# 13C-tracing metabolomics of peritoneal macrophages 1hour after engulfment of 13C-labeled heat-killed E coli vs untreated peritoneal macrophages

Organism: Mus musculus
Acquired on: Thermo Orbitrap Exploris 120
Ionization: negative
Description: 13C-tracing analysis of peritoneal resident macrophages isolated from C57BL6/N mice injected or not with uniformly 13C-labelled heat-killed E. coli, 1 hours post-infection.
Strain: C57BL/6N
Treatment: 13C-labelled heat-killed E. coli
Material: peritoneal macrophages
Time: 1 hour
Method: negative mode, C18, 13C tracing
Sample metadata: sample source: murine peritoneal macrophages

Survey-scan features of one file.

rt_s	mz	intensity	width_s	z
111	189.150	2.4e5	1	-
111	349.187	1.7e5	7	-
111	371.134	1.7e5	6	-
111	296.122	1.5e5	2	-
111	201.906	1.4e5	4	-
111	478.229	1.3e5	2	-
111	127.076	1.2e5	8	-
111	431.192	8.6e5	4	1
111	255.124	4.7e5	13	-
111	235.098	2.9e5	2	-
111	293.143	2.2e5	1	-
111	448.182	2.0e5	6	-
111	288.153	1.7e5	2	-
111	376.170	1.6e5	1	-
111	407.148	1.6e5	4	-
111	491.286	1.6e5	3	-
111	267.087	1.5e5	5	-
111	386.190	1.5e5	5	-
111	376.161	1.1e5	1	-
112	417.177	5.8e5	6	1
112	375.239	5.6e5	2	1
112	359.066	4.8e5	8	-
112	225.062	3.6e5	2	-
112	146.966	3.3e5	7	-
112	295.137	3.2e5	2	-
112	341.179	2.2e5	4	-
112	328.148	1.5e5	5	-
112	371.244	1.5e5	2	-
112	505.266	1.3e5	4	-
112	355.195	1.3e5	3	-
112	547.276	1.2e5	3	-
112	499.219	1.1e5	2	-
112	462.198	1.1e5	3	-
112	227.129	8.4e5	3	1
112	117.929	7.7e5	14	-
112	253.093	3.3e5	7	-
112	309.134	2.6e5	10	-
112	325.129	2.5e5	9	-
112	281.103	2.5e5	6	-
112	434.203	2.4e5	2	-
112	431.265	1.5e5	6	-
112	476.213	1.4e5	2	-
112	407.184	1.4e5	2	-
112	432.151	1.3e5	2	-
112	265.108	1.2e5	4	-
112	389.255	1.0e5	2	-
112	371.208	8.4e5	3	1
112	222.121	6.7e5	10	-
112	283.137	5.8e5	1	-
112	369.156	3.9e5	8	-
112	335.110	3.7e5	1	-
112	245.176	2.4e5	6	-
112	310.164	1.7e5	1	-
112	506.224	1.5e5	2	-
112	583.381	1.4e5	6	-
112	390.141	1.3e5	3	-
112	273.207	1.1e5	3	-
112	363.122	1.0e5	3	-
112	373.150	1.0e6	4	1
112	347.171	9.1e5	8	1
112	285.207	5.1e5	2	-
112	311.150	3.8e5	8	-
112	573.292	2.7e5	4	-
112	534.985	2.6e5	1	-
112	313.115	2.4e5	9	-
112	501.234	2.3e5	12	-
112	531.281	1.5e5	5	-
112	441.177	1.4e5	4	-
113	161.100	1.0e6	9	-
113	461.239	3.5e5	18	-
113	489.234	3.1e5	10	-
113	160.936	2.2e5	16	-
113	223.098	2.1e5	8	-
113	719.186	1.5e5	1	-
113	68.807	1.4e5	1	-
113	223.028	1.4e5	2	-
113	492.245	1.4e5	1	-
113	430.253	1.2e5	1	-
113	237.098	9.4e5	9	-
113	582.378	4.4e5	8	-
113	283.104	3.8e5	7	-
113	682.257	3.1e5	1	-
113	247.191	2.9e5	2	-
113	183.066	2.4e5	9	-
113	433.281	2.1e5	3	-
113	256.192	2.0e5	1	-
113	225.150	1.4e5	2	-
113	619.288	9.5e5	2	1
113	144.046	7.4e5	2	-
113	309.153	6.6e5	2	-
113	487.255	4.0e5	10	-
113	263.129	2.8e5	1	-
113	595.289	2.4e5	1	-
113	503.250	2.4e5	13	-
113	153.076	2.3e5	1	-
113	194.049	1.2e5	3	-
113	338.060	1.1e5	5	-
113	240.096	1.1e5	2	-
114	303.181	5.4e5	5	-
114	307.159	2.1e5	1	-
114	367.176	1.7e5	9	-
114	469.208	1.2e5	2	-
114	429.213	7.1e5	10	-
114	365.073	6.0e5	1	-
114	266.148	4.6e5	2	-
114	216.854	4.1e5	5	-
114	429.249	4.0e5	4	-
114	333.135	3.9e5	1	-
114	397.078	3.6e5	2	-
114	471.224	3.5e5	11	-
114	365.141	3.5e5	1	-
114	66.287	2.3e5	1	-
114	585.290	2.1e5	1	-
114	382.131	1.6e5	1	-
114	531.245	1.5e5	6	-
114	238.098	1.4e5	4	-
114	455.265	1.3e5	2	-
114	403.197	8.7e5	15	1
114	357.192	8.5e5	11	1
114	359.208	6.6e5	6	1
114	587.308	5.3e5	2	1
114	211.098	4.9e5	8	-
114	347.151	3.4e5	1	-
114	397.187	3.2e5	11	-
114	487.219	2.7e5	12	-
114	649.329	2.1e5	1	-
114	487.291	2.0e5	4	-
114	143.108	2.0e5	8	-
114	239.067	1.9e5	1	-
114	545.297	1.7e5	5	-
114	420.187	1.6e5	3	-
114	533.297	1.5e5	2	-
114	79.957	1.5e5	2	-
114	342.164	1.4e5	2	-
114	251.129	1.4e5	3	-
114	427.197	3.5e5	10	-
114	475.255	3.5e5	11	-
114	352.206	1.9e5	3	-
114	361.223	1.7e5	11	-
114	372.174	1.7e5	11	-
114	149.061	1.4e5	2	-
114	163.076	1.3e5	3	-
115	325.166	4.1e5	8	-
115	138.020	3.2e5	4	-
115	209.155	3.2e5	2	-
115	321.174	2.7e5	2	-
115	430.216	1.7e5	8	-
115	599.307	1.6e5	1	-
115	275.169	1.3e5	1	-
115	284.268	1.3e5	2	-
115	169.087	6.9e5	7	-
115	283.155	6.8e5	5	-
115	531.272	6.0e5	1	-
115	385.187	5.9e5	9	-
115	507.273	5.6e5	1	1
115	355.176	5.4e5	8	-
115	239.129	5.0e5	4	-
115	443.229	4.5e5	12	-
115	399.166	4.5e5	9	-
115	211.134	4.4e5	3	-
115	301.202	4.4e5	2	-
115	413.182	4.4e5	8	-
115	270.208	3.0e5	2	-
115	473.203	2.7e5	10	-
115	485.239	2.4e5	13	-
115	621.305	2.4e5	2	-
115	323.150	2.3e5	9	-
115	571.289	2.2e5	1	-
115	561.293	2.2e5	1	-
115	156.067	1.8e5	2	-
115	485.203	1.6e5	2	-
115	411.094	9.4e5	2	1
115	323.169	7.6e5	2	-
115	459.224	6.0e5	11	-
115	285.171	5.6e5	13	-
115	473.239	5.3e5	10	-
115	379.156	4.6e5	3	-
115	287.223	4.6e5	2	-
115	522.284	2.9e5	1	-
115	249.113	2.8e5	2	-
115	417.249	2.7e5	8	-
115	489.271	2.2e5	11	-
115	242.148	1.9e5	3	-
115	719.441	1.9e5	1	-
115	491.250	1.8e5	8	-
115	337.166	1.6e5	5	-
115	476.214	1.6e5	2	-
115	125.097	1.3e5	6	-
115	261.134	1.3e5	3	-
115	623.345	7.0e5	1	1
115	393.172	6.6e5	2	-
115	405.213	6.5e5	3	-
115	399.203	5.9e5	9	1
115	597.305	5.2e5	2	-
115	413.218	4.4e5	10	1
115	281.139	3.5e5	6	-
115	77.792	3.2e5	2	-
115	183.012	3.2e5	4	-
115	645.327	3.1e5	1	-
115	496.268	2.9e5	1	-
115	150.002	2.8e5	2	-
115	473.276	2.5e5	8	-
115	411.169	2.5e5	4	-
115	396.146	2.4e5	2	-
115	295.086	2.1e5	10	-
115	132.900	1.6e5	6	-
115	66.010	1.3e5	56	-
116	305.216	6.0e5	2	-
116	269.103	5.0e5	2	-
116	332.174	3.7e5	2	-
116	347.208	3.3e5	4	-
116	529.266	2.2e5	13	-
116	381.192	1.8e5	9	-
116	349.187	1.4e5	2	-
116	513.271	1.3e5	3	-
116	287.186	8.2e5	3	-
116	329.197	8.0e5	6	-
116	554.346	6.4e5	2	1
116	369.192	4.0e5	9	-
116	441.213	2.8e5	11	-
116	402.185	2.1e5	4	-
116	237.150	1.9e5	2	-
116	117.056	1.7e5	21	-
116	518.350	1.7e5	1	-
116	160.038	1.6e5	8	-
116	444.232	1.4e5	2	-
116	329.233	5.0e5	2	-
116	557.288	4.2e5	2	-
116	337.184	3.8e5	2	-
116	748.569	3.7e5	12	-
116	559.312	1.8e5	2	-
116	513.234	1.6e5	8	-
116	455.192	1.5e5	6	-
116	499.219	1.3e5	3	-
117	255.160	9.2e5	3	1
117	425.110	7.6e5	2	-
117	197.118	6.2e5	3	-
117	211.036	5.3e5	2	-
117	457.208	3.8e5	10	-
117	339.182	3.8e5	5	-
117	177.092	3.1e5	3	-
117	427.234	2.8e5	13	-
117	411.202	2.6e5	8	-
117	483.273	2.2e5	1	-
117	402.222	2.0e5	5	-
117	405.250	1.6e5	4	-
117	651.376	4.5e5	1	-
117	407.187	4.5e5	2	-
117	455.229	2.7e5	10	-
117	81.296	2.6e5	1	-
117	359.244	2.1e5	12	-
117	709.366	1.9e5	2	-
117	179.108	1.9e5	2	-
117	527.251	1.5e5	10	-
117	323.190	8.6e5	2	-
117	454.353	5.8e5	2	-
117	311.187	3.6e5	3	-
117	733.457	2.4e5	1	-
117	609.214	2.2e5	1	-
117	477.234	1.4e5	2	-
117	371.226	1.2e5	4	-
117	441.253	9.5e5	2	-
117	485.278	5.0e5	2	-
117	345.228	4.7e5	3	-
117	452.346	3.9e5	2	-
117	188.072	2.9e5	1	-
117	559.303	2.5e5	1	-
117	450.339	2.4e5	1	-
117	152.035	2.0e5	2	-
117	483.224	1.9e5	9	-
117	451.343	1.8e5	1	-
117	358.195	1.4e5	3	-
118	543.445	6.2e5	2	1
118	375.257	4.5e5	3	-
118	573.329	3.4e5	2	-
118	529.304	3.1e5	3	-
118	501.271	2.9e5	14	-
118	295.153	2.2e5	4	-
118	193.062	2.1e5	1	-
118	543.281	1.7e5	9	-
118	624.315	1.3e5	1	-
118	480.310	7.5e5	3	1
118	168.095	3.6e5	2	-
118	519.354	2.9e5	3	-
118	389.292	2.5e5	3	-
118	409.236	2.2e5	1	-
118	275.187	1.9e5	2	-
118	231.087	1.3e5	1	-
118	395.208	1.2e5	3	-
118	403.234	3.9e5	15	-
118	439.125	2.8e5	1	-
118	789.612	2.4e5	10	-
118	111.045	1.5e5	3	-
118	459.297	1.2e5	1	-
118	257.176	8.7e5	4	1
118	763.590	4.3e5	11	1
118	442.799	3.0e5	1	-
118	411.241	2.1e5	4	-
119	877.371	8.7e5	2	1
119	366.222	8.6e5	5	-
119	415.234	6.3e5	7	1
119	284.223	4.3e5	2	-
119	871.691	3.7e5	12	-
119	267.160	2.6e5	12	-
119	517.266	2.3e5	16	-
119	357.265	2.0e5	5	-
119	281.140	1.7e5	4	-
119	453.213	1.1e5	3	-
119	269.176	7.8e5	5	1
119	401.218	7.2e5	11	-
119	457.245	4.8e5	11	1
119	270.207	4.6e5	2	-
119	313.202	3.7e5	3	-
119	236.105	2.6e5	1	-
119	557.297	2.1e5	7	-
119	356.172	1.8e5	1	-
119	747.566	8.8e5	12	-
119	819.595	5.3e5	22	-
119	580.362	4.7e5	3	-
119	470.821	3.7e5	1	-
119	469.818	3.3e5	1	-
119	291.160	2.8e5	2	-
119	221.155	2.5e5	2	-
119	309.171	2.0e5	4	-
119	363.166	2.0e5	1	-
119	403.270	1.8e5	4	-
119	71.014	1.3e5	2	-
119	84.621	1.3e5	9	-
119	353.215	4.5e5	3	-
119	208.062	4.1e5	2	-
119	459.260	3.6e5	12	-
119	469.317	2.6e5	1	-
119	468.313	1.9e5	1	-
119	381.247	1.9e5	2	-
119	360.175	1.5e5	2	-
119	323.186	1.5e5	3	-
119	857.675	1.5e5	5	-
119	775.548	1.2e5	4	-
119	259.155	1.2e5	3	-
120	345.192	9.4e5	4	1
120	911.461	8.6e5	1	2
120	462.815	4.8e5	1	-
120	919.458	3.8e5	1	2
120	355.213	3.1e5	6	-
120	297.047	2.9e5	2	-
120	166.051	2.6e5	2	-
120	461.276	2.2e5	15	-
120	469.245	2.2e5	11	-
120	515.250	2.1e5	15	-
120	841.579	1.2e5	2	-
120	425.258	8.4e5	1	-
120	405.213	8.1e5	2	-
120	321.211	8.0e5	2	-
120	463.316	6.0e5	1	2
120	464.320	6.0e5	2	-
120	387.287	4.7e5	2	-
120	387.239	4.1e5	7	-
120	461.310	3.9e5	2	2
120	462.313	3.6e5	1	-
120	383.208	2.6e5	11	-
120	963.408	2.5e5	2	1
120	511.304	2.3e5	2	-
120	629.354	2.0e5	2	-
120	261.985	1.6e5	3	-
120	330.200	1.3e5	2	-
120	500.278	1.3e5	3	-
120	571.313	3.3e5	3	-
120	351.221	2.9e5	1	-
120	421.263	1.9e5	7	-
120	289.166	1.4e5	2	-
121	489.278	9.8e5	2	1
121	469.283	5.6e5	2	1
121	301.202	4.1e5	5	-
121	732.482	3.8e5	9	1
121	217.181	3.6e5	2	-
121	513.309	3.0e5	2	-
121	457.818	2.8e5	1	-
121	215.051	2.5e5	2	-
121	473.275	2.3e5	8	-
121	557.461	2.0e5	4	-
121	608.320	1.5e5	3	-
121	545.297	1.2e5	4	-
121	389.292	4.7e5	2	-
121	804.576	3.2e5	14	1
121	840.576	2.7e5	12	-
121	375.239	2.5e5	3	-
121	361.223	2.1e5	4	-
121	331.213	2.0e5	11	-
121	295.155	1.5e5	2	-
121	457.317	1.4e5	2	-
121	211.127	5.0e5	9	-
121	385.223	3.8e5	11	-
121	433.245	1.4e5	6	-
121	666.060	6.3e5	1	-
121	155.108	3.1e5	6	-
121	872.694	2.4e5	7	-
121	397.260	2.0e5	9	-
121	499.255	1.9e5	15	-
121	477.271	1.4e5	2	-
121	764.600	1.4e5	2	-
